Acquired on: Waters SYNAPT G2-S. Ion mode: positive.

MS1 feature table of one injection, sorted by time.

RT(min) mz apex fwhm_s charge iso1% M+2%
2.26 481.2585 7.1e3 12 - - -
2.26 388.2530 6.4e3 38 - - -
2.26 401.2856 4.9e3 29 - - -
2.26 357.2606 4.4e3 29 - - -
2.26 335.2785 4.1e3 29 - - -
2.26 329.2083 4.0e3 29 - - -
2.26 445.3114 3.8e3 29 - - -
2.26 239.1485 3.5e3 37 - - -
2.26 473.2638 3.1e3 34 - - -
2.26 849.5045 3.1e3 21 - - -
2.26 507.3149 2.8e3 33 - - -
2.26 316.2111 2.6e3 29 - - -
2.26 563.3509 2.5e3 30 - - -
2.26 313.2342 2.3e3 33 - - -
2.26 430.2426 2.3e3 59 - - -
2.26 195.1221 2.0e3 33 - - -
2.26 441.3615 1.7e3 22 - - -
2.26 485.3570 1.7e3 42 - - -
2.26 431.2764 1.4e3 25 - - -
2.34 726.4453 5.7e3 25 1 43 -
2.34 569.3122 4.9e3 26 - - -
2.34 547.3319 4.7e3 26 - - -
2.34 613.3388 4.0e3 21 - - -
2.34 529.4121 3.8e3 37 - - -
2.34 595.3673 3.3e3 37 - - -
2.34 657.3636 3.0e3 17 - - -
2.34 232.0829 3.0e3 38 - - -
2.34 784.4808 2.6e3 38 - - -
2.34 607.3834 2.5e3 42 - - -
2.34 577.3898 2.3e3 33 - - -
2.34 326.3777 2.0e3 285 - - -
2.34 621.4161 1.9e3 26 - - -
2.34 489.3379 1.9e3 37 - - -
2.34 533.3640 1.8e3 25 - - -
2.34 154.0500 1.8e3 17 - - -
2.34 237.1342 1.6e3 42 - - -
2.34 345.2040 1.5e3 33 - - -
2.34 770.4850 1.2e3 38 - - -
2.34 356.0703 1.1e3 33 - - -
2.40 813.4952 6.8e3 21 1 46 -
2.40 792.5606 5.7e3 43 1 41 -
2.40 433.2546 3.5e3 42 - - -
2.40 726.0938 2.3e3 76 - - -
2.40 771.4776 2.1e3 26 - - -
2.40 389.2288 2.1e3 37 - - -
2.40 486.5020 1.8e3 294 - - -
2.40 465.2641 1.8e3 37 - - -
2.40 824.5598 1.7e3 50 - - -
2.40 693.1575 1.7e3 33 - - -
2.40 167.1180 1.7e3 59 - - -
2.40 634.1920 1.5e3 165 - - -
2.40 523.3037 1.5e3 42 - - -
2.40 112.8964 1.2e3 30 - - -
2.40 341.0180 1.0e3 30 - - -
2.48 288.2164 2.5e3 21 - - -
2.48 705.1299 2.4e3 50 1 67 71
2.48 708.1273 2.0e3 52 - - -
2.48 334.3375 2.0e3 294 - - -
2.48 803.5338 1.8e3 38 - - -
2.48 373.2097 1.8e3 26 - - -
2.48 365.1840 1.8e3 38 - - -
2.48 762.2192 1.7e3 50 - - -
2.48 769.5383 1.6e3 38 - - -
2.48 800.5359 1.6e3 26 - - -
2.48 836.2356 1.3e3 50 - - -
2.48 575.5001 1.1e3 54 - - -
2.54 139.0983 4.7e3 30 - - -
2.54 357.1585 3.4e3 47 - - -
2.54 663.4584 2.7e3 33 - - -
2.54 122.0717 2.7e3 33 - - -
2.54 835.5852 2.6e3 37 - - -
2.54 381.1580 2.4e3 42 - - -
2.54 341.1835 2.3e3 33 - - -
2.54 780.1498 2.1e3 50 1 77 -
2.54 303.1080 2.1e3 55 - - -
2.54 284.1135 1.9e3 43 - - -
2.54 325.2111 1.9e3 59 - - -
2.54 826.5309 1.7e3 50 - - -
2.54 537.1647 1.7e3 144 - - -
2.54 489.3141 1.5e3 97 - - -
2.54 359.1724 1.5e3 42 - - -
2.54 333.1582 1.4e3 42 - - -
2.54 761.4501 1.2e3 38 - - -
2.54 782.5048 9.8e2 38 - - -
2.61 472.3409 3.7e3 33 - - -
2.61 553.3111 2.9e3 43 - - -
2.61 613.1806 2.2e3 160 - - -
2.61 181.1082 1.6e3 30 - - -
2.61 124.0248 1.2e3 45 - - -
2.61 285.3343 1.1e3 118 - - -
2.69 521.2706 2.0e3 30 - - -
2.69 785.4502 1.6e3 59 - - -
2.69 688.1968 1.6e3 47 - - -
2.69 211.1188 1.1e3 21 - - -
2.75 465.2863 3.6e3 42 - - -
2.75 792.5460 3.1e3 50 1 51 -
2.75 413.2648 3.0e3 71 - - -
2.75 446.3247 2.5e3 38 - - -
2.75 577.3637 2.4e3 22 - - -
2.75 282.1191 1.6e3 25 - - -
2.75 816.4940 1.6e3 37 - - -
2.83 398.3252 6.9e3 25 1 28 -
2.83 802.4757 3.5e3 59 - - -
2.83 768.5493 2.4e3 33 - - -
2.83 422.3254 2.4e3 38 - - -
2.83 502.2574 2.3e3 85 - - -
2.83 599.3770 2.2e3 21 - - -
2.83 580.3045 2.1e3 30 - - -
2.83 431.2397 2.0e3 59 - - -
2.83 621.3886 2.0e3 25 - - -
2.83 470.3226 1.6e3 76 - - -
2.83 211.1467 1.6e3 59 - - -
2.83 157.1000 1.3e3 55 - - -
2.83 343.2948 1.2e3 64 - - -
2.83 241.2351 1.0e3 68 - - -
2.89 465.2683 6.8e3 25 - - -
2.89 648.3867 4.7e3 25 1 35 -
2.89 650.1668 4.3e3 50 - - -
2.89 429.2390 3.9e3 55 - - -
2.89 574.3502 3.3e3 38 - - -
2.89 799.5439 3.0e3 25 - - -
2.89 518.2327 2.7e3 42 - - -
2.89 652.1648 2.4e3 75 - - -
2.89 632.4022 2.2e3 63 - - -
2.89 420.2198 1.8e3 25 - - -
2.89 352.1568 1.7e3 50 - - -
2.89 208.0637 1.6e3 115 - - -
2.89 686.3431 1.5e3 54 - - -
2.89 295.2056 1.4e3 26 - - -
2.89 293.2256 1.4e3 30 - - -
2.89 514.3079 1.3e3 63 - - -
2.89 165.0700 1.3e3 42 - - -
2.89 128.0622 1.3e3 68 - - -
2.89 670.3730 1.2e3 42 - - -
2.89 152.0614 1.2e3 17 - - -
2.98 209.1323 5.6e3 30 - - -
2.98 197.1294 4.5e3 37 - - -
2.98 666.1404 4.2e3 26 1 28 59
2.98 612.3051 4.1e3 35 - - -
2.98 165.1023 4.0e3 30 - - -
2.98 370.2946 2.6e3 21 - - -
2.98 677.1853 2.2e3 55 - - -
2.98 751.2307 2.2e3 118 - - -
2.98 552.2766 2.2e3 21 - - -
2.98 354.1730 1.8e3 38 - - -
2.98 227.1802 1.7e3 21 - - -
2.98 199.1477 1.5e3 177 - - -
2.98 642.3568 1.4e3 25 - - -
2.98 322.2124 1.3e3 30 - - -
2.98 223.1471 1.2e3 50 - - -
2.98 185.1322 1.1e3 76 - - -
2.98 225.1633 1.0e3 47 - - -
2.98 141.0699 1.0e3 38 - - -
2.98 179.0852 8.8e2 30 - - -
3.04 169.1336 3.6e3 84 - - -
3.04 693.1601 3.2e3 59 - - -
3.04 572.3726 2.0e3 33 - - -
3.04 143.0304 1.8e3 25 - - -
3.04 740.0697 1.5e3 26 - - -
3.04 159.0080 1.4e3 21 - - -
3.04 278.1075 1.3e3 21 - - -
3.10 289.0328 5.8e3 16 - - -
3.10 240.2685 2.5e3 253 - - -
3.10 125.0712 2.4e3 21 - - -
3.10 273.0589 2.0e3 25 - - -
3.10 169.0994 1.6e3 42 - - -
3.10 751.1183 1.5e3 110 - - -
3.10 344.2791 1.5e3 21 - - -
3.10 241.1570 1.3e3 38 - - -
3.10 445.2925 1.1e3 21 - - -
3.10 346.3094 1.1e3 76 - - -
3.18 608.3838 6.2e3 26 - - -
3.18 652.4092 4.5e3 30 - - -
3.18 830.5740 2.3e3 35 - - -
3.18 551.6296 1.6e3 248 - - -
3.18 565.3587 1.5e3 26 - - -
3.18 348.3251 1.2e3 55 - - -
3.24 552.4004 3.3e3 26 - - -
3.24 181.1701 1.3e3 76 - - -
3.24 769.4784 9.3e2 33 - - -
3.32 547.2201 3.3e3 21 - - -
3.32 538.3854 3.3e3 30 - - -
3.32 550.3843 3.2e3 25 - - -
3.32 565.3285 2.7e3 26 - - -
3.32 794.1860 1.7e3 17 - - -
3.38 550.3277 6.5e3 30 1 47 -
3.38 526.3276 5.9e3 25 - - -
3.38 591.3225 5.6e3 21 - - -
3.38 548.3645 4.0e3 26 - - -
3.38 609.3034 3.0e3 21 - - -
3.38 485.2620 2.9e3 26 - - -
3.38 531.2451 2.5e3 17 - - -
3.38 780.1483 1.9e3 73 - - -
3.38 781.1464 1.8e3 106 - - -
3.38 706.1280 1.5e3 97 - - -
3.38 707.1262 1.5e3 97 - - -
3.38 356.0696 1.4e3 55 - - -
3.38 361.2006 1.1e3 21 - - -
3.38 538.1604 1.1e3 47 - - -
3.47 119.0356 4.7e3 21 - - -
